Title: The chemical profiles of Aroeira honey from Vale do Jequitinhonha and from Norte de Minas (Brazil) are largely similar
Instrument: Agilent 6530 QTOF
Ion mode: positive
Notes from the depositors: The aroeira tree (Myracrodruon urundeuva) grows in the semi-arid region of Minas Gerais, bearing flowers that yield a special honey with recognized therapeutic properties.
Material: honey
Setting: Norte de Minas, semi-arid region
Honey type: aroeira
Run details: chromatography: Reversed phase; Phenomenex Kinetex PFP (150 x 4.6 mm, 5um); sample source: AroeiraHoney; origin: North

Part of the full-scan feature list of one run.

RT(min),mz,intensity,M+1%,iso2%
2.82,247.081,1.2e3,-,-
2.82,300.977,1.2e3,-,-
2.82,362.978,1.1e3,-,-
2.82,599.107,1.0e3,-,-
2.83,307.061,2.6e3,-,-
2.83,114.997,2.5e3,-,-
2.83,465.067,2.3e3,-,-
2.83,291.111,2.2e3,-,-
2.83,287.070,2.0e3,-,-
2.83,175.017,1.7e3,-,-
2.83,140.964,1.7e3,-,-
2.83,309.125,1.7e3,-,-
2.83,128.986,1.6e3,-,-
2.83,152.023,1.5e3,-,-
2.83,230.103,1.5e3,-,-
2.83,368.107,1.5e3,-,-
2.83,137.016,1.3e3,-,-
2.83,184.070,1.2e3,-,-
2.83,136.056,9.4e2,-,-
2.84,234.066,3.6e3,-,-
2.84,411.088,1.5e3,-,-
2.84,309.054,1.5e3,-,-
2.84,527.066,1.2e3,-,-
2.84,307.106,1.0e3,-,-
2.84,337.087,1.0e3,-,-
2.84,217.115,9.1e2,-,-
2.85,319.101,2.8e3,-,-
2.85,234.148,2.0e3,-,-
2.85,379.179,1.9e3,-,-
2.85,495.020,1.9e3,-,-
2.85,133.050,1.9e3,-,-
2.85,176.967,1.8e3,-,-
2.85,301.051,1.4e3,-,-
2.85,390.138,1.3e3,-,-
2.85,198.090,1.1e3,-,-
2.85,416.168,1.0e3,-,-
2.85,367.163,9.3e2,-,-
2.85,231.017,9.1e2,-,-
2.86,145.009,3.6e3,-,-
2.86,296.125,3.3e3,-,-
